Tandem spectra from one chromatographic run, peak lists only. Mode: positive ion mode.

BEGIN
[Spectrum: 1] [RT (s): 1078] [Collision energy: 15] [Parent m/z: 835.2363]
m/e,Rel. Int.
147.0662,3672
149.0652,1535
207.0324,1373
221.0853,6562
222.0851,4633
223.0795,2912
266.9976,3369
267.9999,1572
268.9988,1079
281.0513,9999
282.0497,2954
282.0562,2607
283.0480,4274
283.0560,1998
324.9866,969
327.9633,1153
341.0195,2336
342.0199,2593
343.0127,1500
343.0221,1084
344.0176,864
355.0683,9726
356.0655,3130
356.0732,2558
357.0672,9106
358.0594,839
358.0703,3171
400.9873,990
402.9797,1802
415.0371,1147
429.0927,1020
430.0862,1020
431.0806,944
505.0974,1106
563.5014,842
835.2379,3767
END

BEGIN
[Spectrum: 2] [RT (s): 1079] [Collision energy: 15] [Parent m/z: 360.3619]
m/e,Rel. Int.
100.9793,260
119.0849,247
145.0887,511
149.0207,313
165.9173,5663
179.0686,543
221.0939,327
228.1785,379
229.1703,329
231.1670,313
237.7588,939
245.7394,296
245.7762,247
249.1269,296
261.1382,296
261.1599,774
268.3015,9477
269.3014,612
270.3052,263
272.1502,395
280.9195,313
289.1745,560
296.9318,296
298.9229,309
324.9903,329
326.9825,741
326.9942,691
327.9862,593
328.9509,329
341.0135,478
343.0149,1202
343.2451,412
344.0183,823
346.2024,543
353.2029,395
360.3594,9999
END

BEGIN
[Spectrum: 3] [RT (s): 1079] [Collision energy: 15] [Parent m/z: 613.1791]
m/e,Rel. Int.
147.0663,2756
221.0823,9345
222.0829,2145
222.8195,3847
223.0774,2053
223.0835,5297
226.0672,2008
252.9736,3276
266.9991,7929
268.9930,6284
269.0044,3662
271.0014,1872
281.0514,9999
282.0495,5449
283.0472,5087
283.0557,1988
284.0512,2656
306.1908,1395
328.9651,2859
355.0668,6176
356.0806,2834
357.0591,7231
357.0696,6967
357.8202,1667
358.0691,7099
359.0572,2517
384.7822,2110
384.8103,5478
386.9514,1940
399.1638,1633
402.9754,4238
402.9833,3999
491.0526,1907
492.0588,1804
504.6655,2145
613.1747,2727
END

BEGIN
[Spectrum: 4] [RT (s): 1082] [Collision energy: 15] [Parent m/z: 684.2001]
m/e,Rel. Int.
147.0658,2259
149.0448,668
207.0320,3691
208.0326,574
209.0305,316
221.0841,4829
222.0849,914
223.0803,375
225.0430,311
266.9988,3410
267.9955,396
268.0023,327
281.0496,2350
282.0511,634
283.0459,291
324.9866,1379
325.9854,464
326.9833,317
341.0175,9999
342.0187,3154
343.0158,2004
344.0132,263
355.0685,3620
356.0696,1197
357.0652,512
357.0756,316
359.0283,594
400.9825,1507
401.9797,287
402.9790,395
429.0871,5190
430.0869,1949
431.0856,1184
432.0858,356
475.0069,271
684.2036,910
END

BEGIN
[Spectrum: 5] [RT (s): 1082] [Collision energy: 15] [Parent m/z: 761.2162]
m/e,Rel. Int.
147.0670,1831
148.0678,1017
149.0446,1443
207.0318,2490
208.0310,935
221.0839,3322
222.0836,1538
223.0813,1723
266.9985,1152
268.0014,867
281.0499,9999
282.0510,6205
283.0498,5532
284.0471,2369
326.9626,1388
327.9641,1047
328.9617,1564
341.0174,2602
342.0197,1876
343.0132,4011
343.0222,1927
355.0655,879
356.0673,1705
357.0661,1538
415.0381,894
416.0356,1070
417.0267,2171
418.0382,1218
429.0864,1249
430.0872,1241
431.0825,1390
432.0804,879
505.1029,2204
505.1141,849
761.2101,1442
761.2272,2077
END

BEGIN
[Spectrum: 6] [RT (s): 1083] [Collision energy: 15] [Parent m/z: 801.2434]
m/e,Rel. Int.
112.8966,7193
126.0028,5613
150.1346,8931
158.9913,4210
184.0749,8414
198.0267,5086
257.9903,5086
283.0451,5086
297.2416,4736
313.2722,5439
376.4521,6840
388.6731,9294
398.4668,4736
453.3568,5787
505.0877,7014
507.8655,7014
518.5400,6139
535.4800,4210
583.4333,4736
583.9291,8946
587.1234,6139
587.5419,4560
598.9116,9646
604.5463,9999
616.6703,4386
633.4630,9820
647.5366,5787
678.0084,4210
682.9399,4560
706.6178,5439
713.3929,6139
738.6159,5086
754.0594,5787
762.5284,5086
773.6340,9294
792.1411,8946
END

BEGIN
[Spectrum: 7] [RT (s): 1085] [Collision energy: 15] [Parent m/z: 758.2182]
m/e,Rel. Int.
147.0658,2347
148.0663,384
149.0452,651
207.0327,1832
208.0317,302
221.0840,2773
222.0830,424
222.0880,286
223.0835,232
265.0186,406
266.9985,1214
267.9967,245
281.0504,9999
282.0508,2361
283.0486,1169
283.0553,287
299.0600,345
324.9861,561
326.9662,1416
327.9658,552
341.0165,4204
342.0171,1866
343.0135,869
355.0688,1553
356.0701,721
357.0677,215
400.9807,229
415.0353,1500
416.0348,661
429.0866,1431
430.0846,493
431.0853,377
503.1035,1623
504.1090,518
505.1030,378
758.2156,1459
END

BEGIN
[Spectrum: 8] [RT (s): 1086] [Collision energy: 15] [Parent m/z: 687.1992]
m/e,Rel. Int.
107.0626,2496
147.0664,2961
207.0335,3257
209.0306,3479
221.0819,3225
221.0864,2175
222.0841,1310
223.0785,1472
266.9964,2145
268.0006,2563
268.9973,1976
281.0486,3381
281.0558,1139
282.0500,1213
283.0461,1382
283.0514,2090
326.9845,2519
341.0166,9999
342.0173,5937
343.0141,9037
344.0092,1401
344.0167,3549
345.0168,1026
355.0682,1953
356.0696,2259
357.0655,4253
358.0669,1042
361.0204,1648
400.9806,1081
402.9801,1015
429.0909,2148
430.0870,2276
431.0833,4943
431.0929,1549
432.0824,1565
433.0867,1059
END

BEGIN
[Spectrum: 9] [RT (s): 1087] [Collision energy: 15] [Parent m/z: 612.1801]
m/e,Rel. Int.
147.0671,2763
149.0477,1053
149.0623,943
207.0304,1044
221.0844,4765
222.0852,1276
223.0779,1226
223.0829,1191
251.9682,1065
255.2266,632
265.0166,760
265.0256,923
266.0175,638
266.9995,9999
268.0005,3354
268.9994,4997
269.9990,853
281.0513,3820
282.0509,4333
283.0451,2435
283.0536,3210
326.9638,765
328.9612,1308
355.0685,5146
356.0697,9628
357.0665,8783
358.0625,1367
358.0720,1576
400.9892,1400
401.9879,1213
402.9809,2442
403.9801,1242
416.0374,669
557.3011,832
598.4454,665
612.1761,990
END

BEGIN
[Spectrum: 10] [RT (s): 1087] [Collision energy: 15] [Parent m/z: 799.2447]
m/e,Rel. Int.
100.1138,2340
136.9364,2446
154.1255,4680
155.1253,9149
185.1173,2340
225.2205,3298
225.2763,2658
228.1596,2127
266.9952,2234
281.0521,3403
283.0525,2658
309.2892,2021
315.2111,3618
317.7240,4680
385.1943,2766
429.0813,2021
467.8693,2127
474.4854,2021
503.3640,5956
505.0966,3298
523.4596,3723
525.3647,2021
535.4658,2234
553.0264,2658
555.8356,3830
571.4902,2553
599.5058,2658
612.5341,9999
613.1853,3618
635.1160,3935
644.5071,2446
656.3837,2127
756.5233,2340
772.6561,3215
773.6470,2658
774.6644,3723
END

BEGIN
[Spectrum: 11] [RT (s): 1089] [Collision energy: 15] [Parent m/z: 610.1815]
m/e,Rel. Int.
147.0665,2027
148.0641,318
149.0446,556
207.0305,236
221.0843,4519
222.0862,785
223.0813,445
250.9645,562
250.9715,255
265.0189,620
266.0205,226
266.9986,7514
267.9996,1748
268.9955,699
269.0078,206
269.9965,297
281.0497,4187
282.0512,1150
283.0489,251
285.0063,424
326.9638,970
327.9644,358
328.9615,218
355.0690,9999
356.0699,2251
357.0674,2325
358.0710,294
384.9529,423
400.9840,2092
401.9811,528
402.9867,385
415.0326,629
417.0308,268
610.1847,699
END

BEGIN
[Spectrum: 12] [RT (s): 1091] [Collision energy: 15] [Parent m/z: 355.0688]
m/e,Rel. Int.
103.0753,995
106.0374,696
163.1100,1294
166.0694,696
179.9675,881
190.0665,796
208.2028,1592
209.0134,846
239.2085,1542
241.1917,1144
242.2493,746
250.9604,846
250.9694,3657
251.3026,945
251.9737,5883
252.9462,796
266.9979,7909
267.9955,808
268.0043,2693
268.9926,1837
270.2036,1791
272.1416,696
275.1480,1144
285.0072,1094
296.3044,1791
298.1888,995
303.0223,945
324.9866,7460
325.9804,1244
325.9883,846
326.9557,1144
327.0076,3083
339.1799,1144
340.1783,2090
341.0169,9999
342.0087,945
END

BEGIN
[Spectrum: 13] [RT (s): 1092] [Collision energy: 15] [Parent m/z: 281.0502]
m/e,Rel. Int.
133.0158,754
137.0077,1319
142.0779,565
148.0782,1239
150.0782,539
151.0974,996
152.0681,700
153.0075,592
165.0950,862
173.1347,835
175.1095,996
178.9653,2289
178.9954,834
179.1519,1023
192.9834,1319
196.9723,673
198.1089,673
201.0481,673
206.1561,700
211.0511,646
214.9848,615
215.1278,700
215.1449,592
222.1868,592
223.0761,565
224.9150,1050
237.7316,565
240.9541,646
248.9867,3689
249.0029,1077
249.9837,915
250.9659,9999
265.0176,6240
266.9963,4831
269.2380,1023
269.7498,969
END

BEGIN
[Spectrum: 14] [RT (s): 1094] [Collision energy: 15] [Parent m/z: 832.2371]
m/e,Rel. Int.
147.0658,1665
148.0637,249
149.0445,643
207.0324,2098
221.0844,4292
222.0847,1188
266.9984,2690
267.9976,960
268.9938,383
281.0504,7529
282.0531,1605
283.0493,599
295.0992,248
324.9893,305
326.9657,1315
327.9615,474
341.0160,3029
342.0174,876
343.0154,400
355.0681,9999
356.0694,3066
356.0768,707
357.0680,1897
358.0671,313
400.9841,967
401.9760,314
402.9754,286
415.0368,1516
416.0365,641
417.0309,274
429.0830,528
429.0934,398
430.0863,448
503.1035,579
577.1270,288
832.2336,1369
END

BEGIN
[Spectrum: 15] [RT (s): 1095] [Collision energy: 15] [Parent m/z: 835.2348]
m/e,Rel. Int.
133.0124,538
147.0648,1772
149.0458,1108
207.0323,3347
209.0314,839
221.0813,4736
221.0862,2259
222.0827,2571
223.0814,2461
224.0785,762
266.9939,2221
267.0020,2553
267.9981,1621
268.9915,758
268.9976,843
281.0505,9999
282.0492,5395
283.0453,2705
283.0549,2384
284.0497,1050
328.9669,839
341.0120,1531
342.0165,812
343.0155,2236
344.0165,1257
355.0683,7992
356.0700,5566
357.0631,4126
357.0731,4409
358.0689,1730
359.0679,969
400.9811,1226
417.0497,567
430.0841,649
431.0865,651
835.2287,1449
END

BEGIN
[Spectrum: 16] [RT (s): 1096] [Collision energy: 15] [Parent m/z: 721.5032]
m/e,Rel. Int.
112.0751,3928
112.8917,4863
115.0538,5610
165.0683,2619
219.2119,4116
233.1762,5239
243.2117,4472
253.1824,4475
257.2464,4489
281.0435,4663
281.0508,9999
355.0679,2993
359.2969,4489
379.2993,4863
381.3475,2619
390.0973,4116
394.3765,6362
400.9878,4677
427.0348,2805
437.2692,3181
468.3949,2619
484.6547,4489
509.6043,3740
589.4791,2619
618.2011,6547
627.8088,2993
644.4883,2805
694.5684,3366
695.5863,2805
705.5871,6918
721.5073,5610
END

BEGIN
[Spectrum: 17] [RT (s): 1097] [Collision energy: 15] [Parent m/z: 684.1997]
m/e,Rel. Int.
147.0652,2051
148.0682,311
149.0443,655
207.0321,3930
208.0321,644
209.0289,249
221.0840,3681
222.0849,785
223.0637,317
223.0845,306
225.0417,561
265.0201,316
266.9986,3093
267.9971,609
281.0505,2458
282.0513,791
283.0453,249
324.9862,1238
341.0171,9999
342.0176,3008
343.0151,2130
344.0148,294
355.0681,3181
356.0653,582
356.0736,612
357.0686,469
359.0250,257
400.9827,1249
401.9842,580
402.9816,532
429.0870,4458
430.0886,1665
431.0846,938
431.0978,230
432.0891,359
684.1979,1008
END

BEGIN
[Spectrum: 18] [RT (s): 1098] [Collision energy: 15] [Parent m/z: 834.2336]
m/e,Rel. Int.
147.0647,1970
148.0656,451
149.0443,730
207.0315,2107
208.0306,835
209.0115,514
221.0837,4760
222.0847,1853
223.0820,1017
266.9952,1244
267.0013,1954
267.9982,1236
268.9973,980
281.0508,7172
282.0501,3686
283.0480,1748
326.9595,468
341.0164,3159
342.0171,1307
343.0157,1498
344.0123,419
355.0679,9999
356.0700,6811
357.0661,4301
358.0655,627
359.0639,454
400.9821,690
401.9780,486
415.0338,1339
416.0383,637
417.0329,561
428.2069,733
429.0859,757
431.0880,660
504.1052,905
834.2404,1626
END

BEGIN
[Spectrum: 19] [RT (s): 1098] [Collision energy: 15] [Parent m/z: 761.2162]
m/e,Rel. Int.
147.0655,3247
148.0663,1041
149.0624,799
207.0314,2863
208.0329,1090
209.0327,908
221.0831,3008
223.0811,1952
266.9970,1283
267.9961,1055
268.9948,973
281.0498,9999
282.0503,5620
283.0465,7470
284.0519,1610
326.9649,1559
327.9621,1609
328.9624,1402
329.9608,705
341.0165,3776
342.0164,3752
342.0253,862
343.0081,1473
343.0151,2915
355.0666,950
356.0739,930
357.0689,1427
415.0326,729
416.0335,2064
417.0319,1918
418.0359,877
429.0884,1119
430.0886,1715
505.1046,2910
506.1060,1343
761.2168,1203
END

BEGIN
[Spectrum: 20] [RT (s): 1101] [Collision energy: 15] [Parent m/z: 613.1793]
m/e,Rel. Int.
100.8930,1794
147.0662,3598
207.0303,1863
210.0334,1763
221.0860,9999
222.0854,1628
265.0132,3745
266.9932,1982
267.0013,1599
267.0148,1416
267.9966,2383
268.9945,3117
269.0011,5180
269.9982,2140
281.0510,6596
282.0486,2455
283.0427,3740
283.0485,5693
327.9639,1416
328.9627,3010
330.9614,1511
347.9730,2014
355.0711,5654
356.0695,7055
356.0776,2394
357.0632,7114
357.0738,2956
358.0627,2495
358.0732,3012
359.0632,3801
402.9778,4152
402.9892,1765
403.9764,1966
403.9911,3227
475.3087,1416
613.1816,1637
END

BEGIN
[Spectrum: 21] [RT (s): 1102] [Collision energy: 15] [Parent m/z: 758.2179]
m/e,Rel. Int.
147.0658,2190
149.0451,610
207.0320,1848
208.0336,291
221.0840,2785
222.0864,694
225.0436,274
265.0193,348
266.9977,1144
268.0001,264
281.0505,9999
282.0500,2253
283.0477,1439
324.9854,617
326.9641,1673
327.9698,273
328.9636,287
341.0171,4572
342.0177,1557
343.0135,871
344.0132,224
355.0684,1500
356.0699,795
357.0667,385
400.9850,336
415.0354,2087
416.0319,384
417.0340,409
429.0888,1394
430.0884,875
431.0829,385
475.0033,216
503.1054,1686
504.1083,599
505.1031,433
758.2183,1286
END

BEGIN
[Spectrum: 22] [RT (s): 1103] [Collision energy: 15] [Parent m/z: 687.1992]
m/e,Rel. Int.
147.0662,4641
148.0676,2185
149.0457,1027
149.0623,1074
207.0299,2495
207.0348,2290
208.0311,1566
209.0301,2077
221.0829,3217
222.0846,2272
223.0807,2468
267.0016,2605
267.9970,1038
268.9977,2832
281.0528,1459
282.0514,2418
283.0476,1027
326.9854,1955
341.0181,9999
342.0169,5629
343.0150,7768
344.0139,5165
344.0238,1005
345.0132,1639
355.0681,3547
356.0675,2968
357.0636,3725
358.0629,1280
401.9822,1147
402.9814,2263
429.0905,1950
430.0883,2403
431.0848,7612
432.0820,1737
432.0927,1842
433.0838,1147
END

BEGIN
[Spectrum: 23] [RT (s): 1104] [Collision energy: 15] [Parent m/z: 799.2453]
m/e,Rel. Int.
124.0823,2276
125.0002,1463
163.0755,2683
168.8823,3332
184.0690,7724
203.1453,2519
221.0840,1788
228.1356,1870
229.1034,2032
249.1613,9999
295.3693,1950
318.7136,1788
322.1839,2846
354.0171,1708
355.0719,3088
356.0760,4228
401.9294,3332
402.9441,1626
426.7205,1463
430.0833,1463
444.3496,3659
483.2799,3008
503.1959,1708
552.5197,1382
553.6658,1382
563.7215,2439
566.1718,1708
567.5231,1463
666.6897,1870
677.2698,1544
699.6563,2602
727.6024,2114
745.6690,2195
771.6100,1870
772.6377,3088
784.6116,1463
END

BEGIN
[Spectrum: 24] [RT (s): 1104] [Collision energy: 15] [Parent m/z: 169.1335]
m/e,Rel. Int.
109.0989,2873
125.0591,2978
126.1278,2340
127.0525,2021
153.0893,3191
153.1387,2127
169.1347,9999
END

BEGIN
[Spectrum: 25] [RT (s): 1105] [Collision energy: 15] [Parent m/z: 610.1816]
m/e,Rel. Int.
147.0661,2444
149.0443,767
149.0488,405
149.0630,364
207.0307,465
221.0846,4489
222.0850,393
250.9689,803
251.9651,391
265.0211,1166
266.9984,7367
267.9946,1261
268.9955,1571
281.0511,5971
282.0510,1373
283.0477,959
285.0068,445
326.9642,1407
327.9605,308
328.9666,557
341.0155,368
355.0685,9999
355.1466,301
356.0692,4377
357.0674,2861
358.0720,422
384.9500,693
386.9505,499
400.9843,2817
401.9807,940
402.9788,840
403.9832,321
415.0364,332
416.0358,408
489.0548,431
610.1823,848
END

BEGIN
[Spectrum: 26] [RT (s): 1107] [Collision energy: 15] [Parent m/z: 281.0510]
m/e,Rel. Int.
137.0810,918
159.1017,1043
164.9855,876
171.0366,959
178.9600,1285
178.9677,2568
179.0832,1793
179.1581,2210
180.1171,2336
191.0023,3379
192.9791,2671
194.1879,1246
198.1052,1043
202.0488,1460
205.0189,2002
207.9980,959
209.0185,1251
210.0785,2127
221.1949,1001
222.9377,4714
226.1475,1377
236.9574,959
237.1436,1251
240.9709,1710
248.9906,6005
250.9654,9999
251.9703,2319
252.9636,1335
263.1757,1418
265.0182,2627
266.0146,1283
266.9909,1129
266.9984,5981
267.9989,1919
268.0851,959
268.9980,1293
END

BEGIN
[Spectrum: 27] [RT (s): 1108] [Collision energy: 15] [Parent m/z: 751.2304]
m/e,Rel. Int.
112.8977,849
170.7992,9999
170.8183,3247
203.0862,1439
209.1006,996
231.0766,849
232.8141,1587
233.7559,1291
236.1472,1291
255.2300,1402
296.8995,886
328.0778,1033
359.0861,2287
373.9161,996
412.1119,996
415.5085,959
440.2028,849
449.0131,849
451.3450,996
472.7130,1144
481.4117,1745
481.7039,1144
495.4420,849
496.2558,1057
496.2683,1761
496.4111,2103
507.4421,959
509.4558,2214
551.3268,1482
551.3367,2392
606.4858,1033
612.5956,886
675.1661,1254
676.1553,849
733.0479,886
733.5849,1144
END

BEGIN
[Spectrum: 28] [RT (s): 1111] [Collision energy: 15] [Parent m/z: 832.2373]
m/e,Rel. Int.
147.0655,2027
149.0456,384
207.0336,1625
208.0334,449
221.0845,4848
222.0869,538
223.0839,625
265.0202,360
266.9995,3203
267.9948,358
268.0039,363
268.9975,322
281.0509,8007
282.0535,2075
283.0482,747
324.9871,327
326.9649,1261
327.9661,537
328.9606,313
339.1768,1683
341.0179,3662
342.0129,394
355.0693,9999
356.0703,3125
357.0685,1526
358.0635,316
400.9786,537
400.9892,428
402.9839,294
415.0365,1230
416.0370,580
417.0361,454
429.0887,1284
430.0906,699
503.1070,401
832.2361,1573
END

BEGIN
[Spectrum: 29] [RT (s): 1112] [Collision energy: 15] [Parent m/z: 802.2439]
m/e,Rel. Int.
112.8962,538
117.0917,887
150.0520,1800
152.1068,618
168.9325,9999
184.0809,618
213.8497,806
227.1929,965
264.2671,726
285.3149,752
287.9645,887
288.1645,618
295.6991,538
298.3433,565
316.9763,591
332.2188,779
335.1676,565
365.4011,511
400.9706,699
416.2343,591
417.0643,538
431.0763,645
444.2878,833
454.7513,726
477.9401,806
519.4427,565
561.4725,591
579.2668,887
625.6685,1398
667.6233,645
675.8051,1022
693.9439,752
704.4453,699
767.4394,1398
776.6702,699
784.6059,995
END

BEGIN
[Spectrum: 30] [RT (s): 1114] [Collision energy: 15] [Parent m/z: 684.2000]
m/e,Rel. Int.
147.0665,2042
148.0673,285
149.0460,667
207.0321,3835
208.0321,511
209.0303,313
221.0846,3786
222.0857,977
225.0434,286
265.0190,502
266.9995,3081
267.9985,973
268.9984,474
281.0507,2588
282.0514,754
295.1011,337
324.9871,1319
325.9846,430
341.0170,9999
342.0186,3444
343.0155,2403
355.0689,4338
356.0633,550
356.0733,644
357.0681,700
359.0269,376
400.9832,1584
401.9854,445
402.9793,370
429.0891,5331
430.0870,1941
430.0970,506
431.0834,1208
432.0876,257
475.0018,321
684.2021,1448
END

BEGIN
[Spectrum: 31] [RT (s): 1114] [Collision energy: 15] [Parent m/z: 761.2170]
m/e,Rel. Int.
147.0670,3769
148.0667,1885
149.0462,2027
207.0308,3964
209.0294,2420
221.0853,5390
222.0837,1876
223.0814,2785
266.9980,1170
267.9986,942
281.0512,9091
282.0510,5947
283.0480,9999
284.0482,2658
326.9645,1649
327.9638,1329
329.9659,1813
341.0186,5224
342.0172,3484
343.0126,4292
343.0245,1678
344.0147,1621
355.0676,2027
356.0667,1319
357.0702,3286
415.0361,1909
416.0405,1311
417.0352,2064
418.0305,970
430.0896,1344
431.0850,2289
432.0867,1327
505.1000,1991
506.1089,1289
761.2149,1048
761.2260,1311
END

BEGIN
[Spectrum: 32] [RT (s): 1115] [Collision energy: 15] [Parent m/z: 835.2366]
m/e,Rel. Int.
147.0663,4816
148.0666,1014
149.0645,1089
207.0338,3235
208.0306,1376
221.0844,5668
221.0906,1135
222.0872,1765
223.0814,2749
266.9948,1420
267.0003,3686
267.9991,2854
268.9999,1528
269.9996,1030
281.0512,7909
282.0427,1200
282.0500,5844
283.0498,4917
326.9620,1117
326.9752,1560
327.9651,928
328.9610,1288
341.0159,3137
342.0193,1811
343.0102,2435
344.0146,2069
355.0646,5976
355.0708,2715
356.0713,8349
357.0657,9999
358.0620,1387
358.0714,3798
359.0682,1712
429.0875,1126
491.0489,1055
835.2453,4235
END

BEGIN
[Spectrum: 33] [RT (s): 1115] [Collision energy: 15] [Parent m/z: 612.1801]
m/e,Rel. Int.
147.0662,4492
148.0679,1568
149.0468,1413
210.1485,803
221.0833,6713
222.0860,3266
223.0828,4765
224.0801,1401
248.9912,994
266.9988,9999
267.9999,4294
268.9962,4694
269.9973,1144
270.9806,814
281.0511,8412
282.0511,3794
282.0557,1833
283.0478,2585
313.3347,9594
326.9617,1120
327.9622,757
328.9633,1269
355.0688,7328
356.0721,7870
357.0671,6576
357.0754,2641
358.0623,1172
358.0735,1044
400.9843,2405
401.9808,2785
401.9888,2256
402.9796,3693
415.0377,767
416.0256,721
417.0295,1717
612.1851,2005
END

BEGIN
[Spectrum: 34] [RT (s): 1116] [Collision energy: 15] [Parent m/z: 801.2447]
m/e,Rel. Int.
100.0742,9999
112.8980,4602
171.9607,3650
189.9052,3015
199.1033,3174
209.0310,3650
210.1515,5078
221.0748,3808
265.0202,3808
283.0491,3967
288.2248,3491
308.6987,3015
311.2546,2380
354.1814,2539
356.6884,3332
366.1407,5239
388.7275,3174
389.0927,2856
393.3320,4126
395.3819,3967
413.7666,6191
427.8564,3332
450.3047,4602
535.1092,4919
560.8288,3332
603.5331,3650
618.0781,3015
643.8999,4443
695.5118,3174
711.7027,3491
731.6774,3015
740.5770,3174
774.6577,5883
785.2424,3015
785.4266,3174
786.4150,3808
END

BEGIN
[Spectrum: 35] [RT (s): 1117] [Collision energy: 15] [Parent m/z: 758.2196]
m/e,Rel. Int.
147.0661,2298
148.0652,477
149.0448,716
207.0331,1791
208.0318,424
221.0838,2871
222.0854,480
265.0202,505
266.9998,1156
267.9999,227
281.0510,9999
282.0511,2529
283.0455,826
283.0524,505
324.9863,770
326.9650,1858
327.9674,524
328.9659,213
341.0174,4372
342.0167,1434
343.0178,667
355.0695,1451
356.0724,622
357.0657,392
359.0287,218
400.9809,214
415.0351,1544
416.0373,514
417.0332,381
429.0892,1557
430.0880,604
503.1053,1139
504.0981,383
504.1111,583
505.1004,468
758.2211,1166
END

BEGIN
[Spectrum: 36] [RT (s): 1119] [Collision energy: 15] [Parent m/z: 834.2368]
m/e,Rel. Int.
147.0654,2307
207.0332,1598
209.0288,770
221.0844,3984
222.0806,556
222.0870,1654
223.0835,999
265.0189,635
266.9993,4382
267.9976,1288
268.9921,640
268.9979,538
281.0520,7275
282.0507,5219
283.0481,3039
326.9631,1413
327.9692,701
328.9619,632
341.0119,1122
341.0198,1368
342.0168,1455
355.0684,9999
356.0619,1670
356.0696,6259
357.0676,5497
358.0642,695
400.9841,785
401.9799,1075
401.9878,449
415.0441,437
416.0368,956
417.0330,811
431.0838,585
503.1035,734
578.1265,456
834.2367,3042
END

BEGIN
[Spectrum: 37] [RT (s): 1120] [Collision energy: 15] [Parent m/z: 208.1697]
m/e,Rel. Int.
121.1038,162
123.0701,608
136.0736,400
137.0833,162
138.0920,162
148.0741,332
150.0925,290
151.0991,158
162.0849,228
162.0923,1645
163.1017,571
165.1136,788
176.1047,853
176.1093,1035
177.1148,1548
178.1223,2724
179.1244,492
192.1388,7655
193.1447,6244
193.1689,162
194.1499,738
208.1700,9999
END

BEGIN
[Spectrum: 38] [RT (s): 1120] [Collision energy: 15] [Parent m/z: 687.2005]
m/e,Rel. Int.
147.0657,1637
149.0449,1946
207.0331,4453
208.0312,2276
209.0250,1743
221.0847,5341
222.0831,1700
223.0778,2302
223.0833,2031
266.9987,3430
267.9984,2873
268.9949,2423
281.0511,3152
283.0500,1898
325.9878,1682
326.9808,2156
341.0169,9272
342.0164,5175
342.0255,1669
343.0137,9999
343.0243,2365
344.0195,3037
345.0115,1244
355.0707,3232
356.0648,1725
356.0744,2025
357.0656,6860
358.0702,1268
359.0669,1231
402.9820,3603
430.0871,4218
431.0842,9828
432.0749,1344
432.0839,3357
687.1942,3044
687.2080,1777
END

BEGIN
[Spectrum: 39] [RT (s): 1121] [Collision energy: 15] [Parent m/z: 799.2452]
m/e,Rel. Int.
109.1021,3215
184.0718,3393
221.0869,9999
228.1590,3720
233.1526,3928
306.7415,3393
318.7027,3393
324.7072,3750
338.2734,3215
341.6899,8749
347.7305,3571
348.2054,4643
384.1848,7323
388.2480,3037
421.0467,3928
424.6580,3037
433.2597,5000
450.4639,6606
459.1808,3750
481.8697,4465
491.3499,5893
492.4105,3571
501.1550,3750
504.4680,7143
508.4355,9643
511.4331,6606
523.4686,3928
524.3995,4465
524.4749,9823
553.5098,5180
620.5837,6967
670.4562,5356
753.7004,5000
764.3916,3571
771.6688,3928
773.6494,3750
END

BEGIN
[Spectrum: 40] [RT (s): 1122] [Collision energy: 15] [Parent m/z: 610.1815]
m/e,Rel. Int.
147.0651,1898
149.0441,578
207.0318,864
208.0296,351
221.0841,4963
222.0830,718
222.0897,595
223.0805,586
248.9873,329
250.9651,376
265.0181,519
266.9985,7304
267.9993,2290
268.9918,422
268.9975,507
281.0505,6703
282.0509,1974
283.0517,457
285.0077,403
326.9654,1626
327.9648,733
328.9704,354
355.0703,9999
356.0692,4416
357.0674,2270
358.0695,431
384.9570,372
400.9845,3025
401.3403,425
401.9792,743
401.9890,533
402.9792,879
402.9933,368
415.0350,659
416.0341,446
610.1880,530
END

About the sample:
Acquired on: Waters SYNAPT G2-S
